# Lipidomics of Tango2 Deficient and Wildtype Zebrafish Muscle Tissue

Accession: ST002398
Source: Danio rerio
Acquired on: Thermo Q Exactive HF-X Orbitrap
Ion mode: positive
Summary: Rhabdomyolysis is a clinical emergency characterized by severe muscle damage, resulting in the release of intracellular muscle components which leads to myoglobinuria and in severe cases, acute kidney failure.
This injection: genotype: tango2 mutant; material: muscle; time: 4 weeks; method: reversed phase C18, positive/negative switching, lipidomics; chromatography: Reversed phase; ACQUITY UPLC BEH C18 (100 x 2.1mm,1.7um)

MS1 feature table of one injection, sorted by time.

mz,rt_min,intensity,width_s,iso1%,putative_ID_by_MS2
846.704,12.37,9.7e7,6,51,C48H95NO10 [M+H]+
789.685,12.39,1.8e8,6,51,SM 40:0;O2; C45H93N2O6P [M+H]+
918.695,12.41,3.4e8,7,60,C54H96NO8P [M+H]+
910.693,12.41,8.7e7,8,67,C59H92NO6+
801.686,12.45,2.2e9,7,52,
691.588,12.45,1.2e8,5,48,C43H79O6+
590.588,12.50,1.1e8,7,42,Cer 39:1;O2; C39H77NO3 [M+H-H2O]+
860.677,12.52,1.1e9,6,60,
595.473,12.52,2.1e8,6,43,C39H63O4+
565.426,12.52,1.2e8,6,42,
843.651,12.52,1.0e8,6,-,
593.457,12.54,1.5e8,6,44,
870.696,12.56,1.8e9,6,57,
886.693,12.56,1.1e9,8,63,C57H88O6 [M+NH4]+
605.551,12.56,1.4e8,8,42,C39H74O5 [M+H-H2O]+
869.666,12.56,1.1e8,5,-,
936.708,12.58,9.8e7,8,68,
1048.774,12.60,1.2e8,6,75,C64H106NO8P [M+H]+
894.693,12.60,9.0e7,5,59,PC 44:4; C52H96NO8P [M+H]+
844.680,12.62,1.5e9,8,54,PC 40:1; C48H94NO8P [M+H]+
818.664,12.62,4.7e8,6,52,C46H92NO8P [M+H]+
896.710,12.65,3.5e8,8,58,
698.666,12.65,1.5e8,5,51,
874.693,12.65,1.0e8,8,59,
680.655,12.65,8.8e7,6,48,
841.717,12.67,5.5e8,8,56,SM 44:2;O2; C49H97N2O6P [M+H]+
922.723,12.67,1.2e8,10,63,
630.619,12.71,6.4e8,6,48,C42H80NO2+
815.701,12.73,2.4e9,6,53,SM 42:1;O2; C47H95N2O6P [M+H]+
912.709,12.73,8.9e8,8,65,C59H94NO6+
810.684,12.73,2.3e8,5,56,HexCer 42:2;O2; C48H91NO8 [M+H]+
837.680,12.73,2.0e8,18,-,
648.629,12.73,1.3e8,6,47,Cer 42:2;O2; C42H81NO3 [M+H]+
846.669,12.73,8.8e7,7,31,
862.693,12.75,1.1e9,9,60,
962.724,12.75,1.6e8,7,69,C63H96NO6+
567.441,12.75,1.5e8,8,42,
912.765,12.75,1.4e8,25,59,
604.603,12.78,5.1e8,7,44,Cer 40:1;O2; C40H79NO3 [M+H-H2O]+
264.269,12.78,1.3e8,10,21,C18H34N+
884.709,12.82,1.1e8,7,56,
794.687,12.84,1.5e8,7,55,C48H93NO8 [M+H-H2O]+
888.709,12.86,5.3e9,7,64,
871.682,12.86,6.6e8,7,64,
593.457,12.86,6.3e8,7,44,
893.664,12.86,1.9e8,8,61,
909.638,12.86,8.9e7,8,64,
836.677,12.89,3.4e8,17,-,TG 50:8; C53H86O6 [M+NH4]+
858.695,12.89,2.1e8,12,54,C49H96NO8P [M+H]+
832.679,12.89,1.1e8,7,55,
938.724,12.91,7.5e8,8,69,C61H92O6 [M+NH4]+
988.740,12.93,3.0e8,7,71,
876.708,12.95,2.7e8,21,63,TG 53:9; C56H90O6 [M+NH4]+
269.226,12.95,8.6e7,7,21,
829.716,13.00,2.4e8,12,54,
914.724,13.02,3.1e9,8,65,TG 56:11; C59H92O6 [M+NH4]+
897.697,13.02,2.5e8,8,-,
824.675,13.02,1.7e8,11,58,
919.680,13.02,1.2e8,8,68,C59H92NaO6+
618.619,13.04,2.4e8,7,42,
619.472,13.04,2.2e8,8,47,
964.740,13.06,6.4e8,7,69,
850.693,13.06,2.5e8,15,58,C54H92NO6+
812.677,13.06,2.2e8,12,58,TG 48:6; C51H86O6 [M+NH4]+
898.728,13.09,4.9e8,5,60,PC 44:2; C52H100NO8P [M+H]+
1014.755,13.09,3.9e8,7,78,C67H100NO6+
924.742,13.09,8.7e7,7,66,PC 46:3; C54H102NO8P [M+H]+
543.441,13.09,8.6e7,9,37,
569.457,13.11,1.6e8,12,42,
872.711,13.13,8.8e8,7,-,
846.696,13.13,1.6e8,7,-,C48H96NO8P [M+H]+
873.699,13.15,1.1e9,8,61,
895.679,13.15,2.1e8,12,57,
888.765,13.15,1.5e8,9,58,
914.780,13.15,1.3e8,17,60,
890.724,13.17,7.4e9,11,63,
595.472,13.17,1.7e9,8,43,
645.488,13.22,1.0e8,11,51,
990.755,13.24,3.8e8,9,73,C65H96O6 [M+NH4]+
593.457,13.24,2.3e8,12,38,C39H61O4+
826.692,13.24,1.7e8,17,53,TG 49:6; C52H88O6 [M+NH4]+
843.732,13.24,1.7e8,7,59,SM 44:1;O2; C49H99N2O6P [M+H]+
1040.771,13.26,1.9e8,7,71,
940.740,13.28,1.1e9,12,67,TG 58:12; C61H94O6 [M+NH4]+
632.634,13.31,4.2e8,5,48,Cer 42:1;O2; C42H83NO3 [M+H-H2O]+
1016.771,13.31,1.1e8,8,-,C67H98O6 [M+NH4]+
852.708,13.33,9.4e8,9,59,TG 51:7; C54H90O6 [M+NH4]+
835.682,13.33,1.1e8,8,66,
902.724,13.35,1.3e8,19,56,C58H92O6 [M+NH4]+
557.457,13.35,1.0e8,9,37,
864.708,13.37,1.9e9,8,59,
838.692,13.37,7.5e8,8,60,
599.504,13.37,3.2e8,8,43,
573.488,13.37,1.7e8,8,42,
847.681,13.37,1.7e8,23,62,
565.425,13.37,1.3e8,8,44,
886.725,13.37,1.0e8,9,60,PC 43:1; C51H100NO8P [M+H]+
916.740,13.39,3.1e9,7,65,
899.713,13.39,2.9e8,7,57,
921.695,13.39,9.9e7,7,56,
619.472,13.39,9.2e7,11,50,
814.692,13.42,2.4e8,15,53,TG 48:5; C51H88O6 [M+NH4]+
621.488,13.42,1.9e8,16,47,
966.755,13.44,1.2e9,7,69,C63H96O6 [M+NH4]+
878.724,13.44,6.5e8,15,62,
840.708,13.46,1.5e9,11,59,TG 50:6; C53H90O6 [M+NH4]+
571.472,13.46,6.6e8,8,39,
545.457,13.46,2.8e8,8,41,
823.682,13.46,2.1e8,11,59,
871.679,13.46,9.2e7,7,59,
866.724,13.48,3.7e9,11,60,TG 52:7; C55H92O6 [M+NH4]+
849.697,13.48,4.4e8,11,64,
892.740,13.53,5.8e9,15,63,TG 54:8; C57H94O6 [M+NH4]+
597.488,13.53,1.1e9,8,42,
875.713,13.53,8.5e8,13,60,
897.695,13.53,9.9e7,16,66,
567.441,13.55,1.4e8,7,41,
890.780,13.55,9.3e7,9,56,
942.755,13.57,1.4e9,9,67,TG 58:11; C61H96O6 [M+NH4]+
647.504,13.57,1.3e8,8,42,
925.729,13.57,1.1e8,8,46,
992.771,13.60,8.1e8,7,74,
900.744,13.60,2.0e8,5,-,C52H102NO8P [M+H]+
854.724,13.62,1.3e9,12,60,TG 51:6; C54H92O6 [M+NH4]+
559.472,13.62,2.5e8,11,39,
837.697,13.62,1.6e8,12,69,C54H93O6+
904.740,13.64,2.8e8,16,66,C58H94O6 [M+NH4]+
593.457,13.66,3.9e8,8,42,
585.488,13.71,2.0e8,9,45,
880.740,13.73,1.3e9,12,62,TG 53:7; C56H94O6 [M+NH4]+
828.708,13.73,2.2e8,20,53,C52H94NO6+
930.755,13.73,1.8e8,13,63,C60H100NO6+
863.713,13.73,1.6e8,11,-,
946.776,13.73,9.6e7,4,27,
994.786,13.75,2.1e8,8,79,TG 62:13; C65H100O6 [M+NH4]+
621.488,13.75,1.4e8,8,-,
918.755,13.77,3.2e9,9,67,
816.708,13.77,5.6e8,9,59,
901.728,13.77,2.9e8,9,63,
790.693,13.77,1.7e8,8,58,TG 46:3; C49H88O6 [M+NH4]+
968.771,13.82,6.0e8,8,73,C63H98O6 [M+NH4]+
623.504,13.82,1.5e8,20,49,
619.472,13.82,1.4e8,7,44,
545.457,13.82,1.2e8,11,44,
842.724,13.84,1.4e9,9,59,TG 50:5; C53H92O6 [M+NH4]+
942.755,13.84,8.0e8,5,69,C61H100NO6+
547.473,13.84,1.6e8,9,39,
825.697,13.84,1.5e8,9,57,
894.755,13.91,8.1e9,11,63,
599.504,13.91,1.2e9,9,41,
944.771,13.91,1.1e9,13,68,C61H98O6 [M+NH4]+
877.729,13.91,1.0e9,9,63,
927.744,13.91,1.0e8,12,68,
868.740,13.93,3.9e9,15,62,TG 52:6; C55H94O6 [M+NH4]+
595.473,13.93,8.2e8,9,42,C39H63O4+
573.488,13.93,6.9e8,13,41,
851.713,13.93,5.1e8,13,65,
994.787,13.97,3.7e8,7,67,C65H104NO6+
863.691,13.97,1.6e8,7,66,
968.771,14.00,5.8e8,5,63,TG 60:12; C63H98O6 [M+NH4]+
804.708,14.00,9.7e7,16,57,TG 47:3; C50H90O6 [M+NH4]+
906.755,14.02,3.4e8,13,63,TG 55:8; C58H96O6 [M+NH4]+
559.473,14.04,1.0e8,12,-,
585.488,14.04,9.4e7,12,46,C38H65O4+
882.755,14.06,2.0e9,11,62,TG 53:6; C56H96O6 [M+NH4]+
587.504,14.06,3.2e8,9,40,
865.729,14.06,2.5e8,11,74,
839.713,14.06,1.3e8,12,64,C54H94O6 [M+H]+
561.488,14.06,1.1e8,13,41,
856.740,14.09,1.3e9,11,59,TG 51:5; C54H94O6 [M+NH4]+
830.724,14.09,4.6e8,13,57,TG 49:4; C52H92O6 [M+NH4]+
932.771,14.09,4.5e8,9,66,C60H98O6 [M+NH4]+
903.744,14.11,2.5e8,13,65,
982.787,14.11,1.0e8,9,76,TG 61:12; C64H100O6 [M+NH4]+
920.771,14.13,2.5e9,12,66,TG 56:8; C59H98O6 [M+NH4]+
970.786,14.13,3.3e8,16,70,C63H100O6 [M+NH4]+
621.488,14.13,1.7e8,12,42,
792.708,14.13,1.2e8,8,56,
547.473,14.15,1.5e8,9,38,
844.740,14.19,2.6e9,8,59,TG 50:4; C53H94O6 [M+NH4]+
818.724,14.19,5.8e8,13,58,
571.473,14.19,4.5e8,7,41,C37H63O4+
549.488,14.19,2.9e8,8,37,C35H65O4+
827.713,14.19,2.2e8,7,58,
545.457,14.19,1.9e8,8,35,
523.473,14.22,8.5e7,12,27,
896.771,14.24,5.4e9,15,63,TG 54:6; C57H98O6 [M+NH4]+
879.744,14.24,6.1e8,13,63,
870.755,14.26,4.4e9,16,61,TG 52:5; C55H96O6 [M+NH4]+
597.488,14.26,8.0e8,12,43,
575.504,14.26,5.4e8,13,40,
853.729,14.26,4.8e8,16,63,
946.787,14.28,1.1e9,9,65,
647.504,14.28,1.0e8,7,40,
929.759,14.28,1.0e8,11,69,
559.473,14.33,2.2e8,12,41,
972.802,14.33,2.2e8,13,65,C63H106NO6+
832.740,14.35,8.9e8,12,59,TG 49:3; C52H94O6 [M+NH4]+
908.771,14.35,3.7e8,27,68,TG 55:7; C58H98O6 [M+NH4]+
595.473,14.35,1.8e8,7,43,
537.488,14.35,1.1e8,12,47,C34H65O4+
589.520,14.39,2.2e8,11,42,
867.744,14.39,1.9e8,12,-,
996.803,14.39,1.7e8,7,73,C65H106NO6+
884.771,14.42,1.9e9,12,63,
858.755,14.42,1.7e9,13,61,TG 51:4; C54H96O6 [M+NH4]+
934.787,14.42,3.5e8,9,68,TG 57:8; C60H100O6 [M+NH4]+
563.504,14.42,2.2e8,12,41,
585.488,14.42,2.1e8,9,45,
587.504,14.42,1.7e8,13,45,
841.729,14.42,1.5e8,13,66,
905.759,14.44,1.8e8,16,-,
974.818,14.44,1.7e8,11,65,
922.786,14.46,1.8e9,17,64,C59H104NO6+
794.724,14.48,2.2e8,7,56,
623.504,14.48,1.8e8,9,41,
521.457,14.48,1.1e8,7,32,C33H61O4+
549.488,14.50,3.4e8,8,42,C35H65O4+
547.473,14.50,2.3e8,8,41,
846.755,14.53,2.1e9,15,61,TG 50:3; C53H96O6 [M+NH4]+
820.740,14.53,6.7e8,8,58,TG 48:2; C51H94O6 [M+NH4]+
523.473,14.53,1.0e8,8,31,
601.519,14.55,8.1e8,9,43,
575.504,14.55,7.6e8,11,44,
898.787,14.57,6.5e9,11,63,TG 54:5; C57H100O6 [M+NH4]+
599.504,14.57,1.9e9,9,43,
881.760,14.57,5.2e8,12,-,
872.771,14.59,5.8e9,11,63,
855.744,14.59,5.2e8,9,62,
573.488,14.64,9.7e8,13,41,
829.729,14.64,1.5e8,8,59,C53H96O6 [M+H]+
948.802,14.66,7.6e8,11,68,
974.818,14.66,1.7e8,11,69,C63H108NO6+
597.488,14.66,1.5e8,12,45,
552.507,14.66,1.2e8,8,-,
808.740,14.70,1.5e8,12,54,
860.771,14.73,2.3e9,11,59,C54H102NO6+
834.755,14.73,5.6e8,13,58,TG 49:2; C52H96O6 [M+NH4]+
587.504,14.73,4.8e8,11,44,
869.760,14.73,1.9e8,11,-,
563.504,14.73,1.8e8,13,41,
592.539,14.73,1.2e8,12,23,
843.744,14.73,1.2e8,9,82,
910.786,14.75,4.7e8,11,64,
936.802,14.75,4.3e8,11,73,TG 57:7; C60H102O6 [M+NH4]+
565.520,14.75,2.3e8,11,43,
561.488,14.75,2.1e8,13,37,
589.519,14.75,2.0e8,12,40,C38H69O4+
537.488,14.75,9.3e7,12,38,C34H65O4+
886.787,14.77,2.6e9,11,62,TG 53:4; C56H100O6 [M+NH4]+
924.802,14.77,1.4e9,15,63,TG 56:6; C59H102O6 [M+NH4]+
912.802,14.77,6.1e8,12,57,C58H102O6 [M+NH4]+
907.775,14.77,1.5e8,13,-,
591.535,14.79,3.0e8,12,-,
625.519,14.79,1.8e8,13,47,
549.488,14.86,7.5e8,8,39,
829.799,14.86,1.1e8,5,55,
822.755,14.88,8.1e8,8,59,TG 48:1; C51H96O6 [M+NH4]+
523.472,14.88,1.6e8,9,41,C33H63O4+
874.787,14.91,5.8e9,12,60,
601.519,14.91,1.7e9,12,44,C39H69O4+
796.740,14.91,9.1e7,11,59,TG 46:0; C49H94O6 [M+NH4]+
848.771,14.93,2.9e9,11,59,TG 50:2; C53H98O6 [M+NH4]+
575.504,14.93,1.7e9,11,43,C37H67O4+
551.504,14.93,4.9e8,8,37,
900.802,14.97,5.0e9,13,64,
627.535,14.97,2.0e8,15,47,
599.504,14.99,5.7e8,8,43,
605.551,14.99,5.6e8,8,42,
883.775,14.99,3.7e8,9,70,C57H102O6 [M+H]+
926.817,15.02,1.0e9,20,64,TG 56:5; C59H104O6 [M+NH4]+
950.818,15.02,8.2e8,8,71,
579.535,15.02,4.0e8,8,45,
573.488,15.02,3.8e8,8,40,
976.834,15.02,1.9e8,11,73,TG 60:8; C63H106O6 [M+NH4]+
857.760,15.02,1.9e8,15,-,
810.755,15.02,1.8e8,11,53,
538.492,15.02,9.4e7,12,-,
1002.850,15.04,1.1e8,12,73,
909.790,15.04,9.5e7,20,-,
862.787,15.08,2.1e9,12,61,TG 51:2; C54H100O6 [M+NH4]+
836.771,15.08,1.1e9,12,57,TG 49:1; C52H98O6 [M+NH4]+
563.504,15.08,5.8e8,13,41,
537.488,15.08,2.2e8,12,-,C34H65O4+
978.848,15.08,1.9e8,13,68,C63H112NO6+
888.802,15.11,2.6e9,11,63,TG 53:3; C56H102O6 [M+NH4]+
589.519,15.11,5.9e8,11,44,
591.535,15.11,3.8e8,13,39,
565.520,15.11,2.8e8,12,42,
587.504,15.11,1.5e8,9,40,
871.776,15.11,1.0e8,9,-,
952.832,15.13,7.0e8,12,74,C61H110NO6+
938.818,15.13,3.0e8,8,64,TG 57:6; C60H104O6 [M+NH4]+
964.834,15.13,1.4e8,12,68,C62H106O6 [M+NH4]+
593.550,15.13,1.2e8,9,45,
914.818,15.15,7.5e8,11,64,TG 55:4; C58H104O6 [M+NH4]+
615.535,15.15,1.1e8,11,46,
940.832,15.17,2.4e8,11,62,TG 57:5; C60H106O6 [M+NH4]+
603.535,15.22,2.7e9,12,43,C39H71O4+
902.818,15.24,3.7e9,15,63,TG 54:3; C57H104O6 [M+NH4]+
876.802,15.26,6.0e9,11,61,TG 52:2; C55H102O6 [M+NH4]+
577.519,15.26,3.3e9,11,41,C37H69O4+
629.551,15.26,2.1e8,17,-,
850.787,15.28,3.5e9,8,59,
551.504,15.28,9.5e8,8,38,C35H67O4+
824.771,15.30,4.5e8,8,58,
928.833,15.35,1.1e9,15,67,TG 56:4; C59H106O6 [M+NH4]+
630.554,15.35,9.3e7,17,-,
565.519,15.39,6.9e8,13,39,C36H69O4+
978.849,15.39,3.5e8,8,70,C63H112NO6+
1004.865,15.39,1.7e8,12,80,
838.786,15.42,5.5e8,12,55,TG 49:0; C52H100O6 [M+NH4]+
607.566,15.42,1.6e8,9,42,C39H75O4+
537.488,15.42,9.2e7,12,32,C34H65O4+
890.818,15.44,2.5e9,15,63,TG 53:2; C56H104O6 [M+NH4]+
954.849,15.44,5.8e8,19,63,TG 58:5; C61H108O6 [M+NH4]+
589.519,15.44,1.8e8,13,43,C38H69O4+
864.802,15.46,2.2e9,13,60,TG 51:1; C54H102O6 [M+NH4]+
591.535,15.46,1.1e9,15,43,C38H71O4+
563.504,15.46,1.7e8,15,39,C36H67O4+
916.833,15.51,9.1e8,13,65,TG 55:3; C58H106O6 [M+NH4]+
619.566,15.51,1.1e8,13,39,
617.551,15.53,2.8e8,12,43,
942.849,15.55,6.6e8,8,67,TG 57:4; C60H108O6 [M+NH4]+
992.865,15.57,1.9e8,9,67,C64H110O6 [M+NH4]+
369.352,15.57,1.8e8,5,30,C27H45+
647.597,15.57,9.1e7,8,48,
643.566,15.57,9.0e7,8,50,
968.864,15.59,1.7e8,12,64,C62H114NO6+
966.849,15.59,1.5e8,16,67,C62H108O6 [M+NH4]+
631.566,15.62,5.9e8,12,45,C41H75O4+
909.789,15.62,1.4e8,13,65,
904.833,15.64,4.7e9,11,64,TG 54:2; C57H106O6 [M+NH4]+
605.550,15.66,2.6e9,9,44,C39H73O4+
878.818,15.68,4.7e9,8,60,TG 52:1; C55H104O6 [M+NH4]+
930.849,15.68,1.3e9,19,66,TG 56:3; C59H108O6 [M+NH4]+
579.535,15.68,1.2e9,8,42,
633.581,15.68,2.3e8,12,45,
883.773,15.68,1.1e8,13,70,C55H104O6 [M+Na]+
852.802,15.71,6.8e8,7,59,
608.569,15.73,1.1e8,8,18,
1032.897,15.75,1.3e8,13,83,C67H118NO6+
956.865,15.77,1.3e9,8,68,C61H110O6 [M+NH4]+
661.613,15.77,2.1e8,9,46,
599.504,15.77,1.5e8,19,37,
939.838,15.77,9.0e7,8,66,
1006.881,15.79,4.5e8,8,76,
593.551,15.79,3.8e8,13,38,
657.582,15.79,2.2e8,13,47,
573.488,15.79,8.8e7,12,46,
866.818,15.82,5.2e8,12,59,
982.880,15.82,3.6e8,20,63,TG 60:5; C63H112O6 [M+NH4]+
980.865,15.82,3.3e8,8,70,C63H114NO6+
565.519,15.82,2.1e8,13,40,C36H69O4+
635.598,15.82,1.5e8,8,44,
619.566,15.86,3.7e8,12,44,C40H75O4+
591.535,15.86,3.5e8,15,45,C38H71O4+
892.834,15.88,1.6e9,13,63,TG 53:1; C56H106O6 [M+NH4]+
898.788,15.88,1.3e8,20,-,TG 54:5; C57H100O6 [M+NH4]+
918.849,15.91,1.1e9,13,64,TG 55:2; C58H108O6 [M+NH4]+
944.865,15.91,8.1e8,13,68,TG 57:3; C60H110O6 [M+NH4]+
645.582,15.91,1.8e8,11,46,
647.597,15.91,1.4e8,11,47,
621.582,15.93,1.7e8,8,40,
970.880,15.97,4.6e8,9,68,TG 59:4; C62H112O6 [M+NH4]+
1020.896,16.00,1.8e8,8,73,
994.881,16.02,2.5e8,12,68,TG 61:6; C64H112O6 [M+NH4]+
649.613,16.02,8.6e7,12,43,
659.597,16.06,3.6e8,13,48,
685.613,16.06,1.1e8,17,48,
937.820,16.06,9.4e7,13,71,
932.865,16.09,2.0e9,12,65,TG 56:2; C59H110O6 [M+NH4]+
633.582,16.09,6.9e8,9,46,C41H77O4+
906.849,16.11,2.7e9,8,64,C57H108O6 [M+NH4]+
958.880,16.11,1.3e9,15,67,TG 58:3; C61H112O6 [M+NH4]+
605.551,16.11,8.0e8,11,44,C39H73O4+
607.566,16.11,4.8e8,9,43,
661.613,16.11,2.4e8,11,43,
911.804,16.11,1.3e8,9,69,
880.833,16.13,4.4e8,7,61,TG 52:0; C55H106O6 [M+NH4]+
635.596,16.15,2.3e8,9,44,
984.896,16.17,6.4e8,16,67,TG 60:4; C63H114O6 [M+NH4]+
689.644,16.20,9.0e7,9,51,
1034.912,16.22,2.3e8,9,75,C67H120NO6+
894.849,16.24,2.1e8,13,62,TG 53:0; C56H108O6 [M+NH4]+
663.629,16.24,1.2e8,8,47,
1008.896,16.26,2.8e8,8,70,C65H118NO6+
946.881,16.31,8.0e8,12,65,TG 57:2; C60H112O6 [M+NH4]+
647.598,16.31,3.3e8,9,47,C42H79O4+
920.865,16.33,9.6e8,12,64,TG 55:1; C58H110O6 [M+NH4]+
972.896,16.33,4.1e8,11,67,TG 59:3; C62H114O6 [M+NH4]+
621.582,16.33,2.0e8,11,46,C40H77O4+
673.613,16.35,1.2e8,12,49,C44H81O4+
649.612,16.37,1.5e8,9,41,
998.912,16.40,1.1e8,17,67,TG 61:4; C64H116O6 [M+NH4]+
687.629,16.46,1.7e8,16,47,C45H83O4+
1022.912,16.49,1.0e8,8,77,C66H116O6 [M+NH4]+
960.896,16.51,1.2e9,12,68,TG 58:2; C61H114O6 [M+NH4]+
934.881,16.55,1.5e9,9,66,
661.613,16.55,5.8e8,9,47,
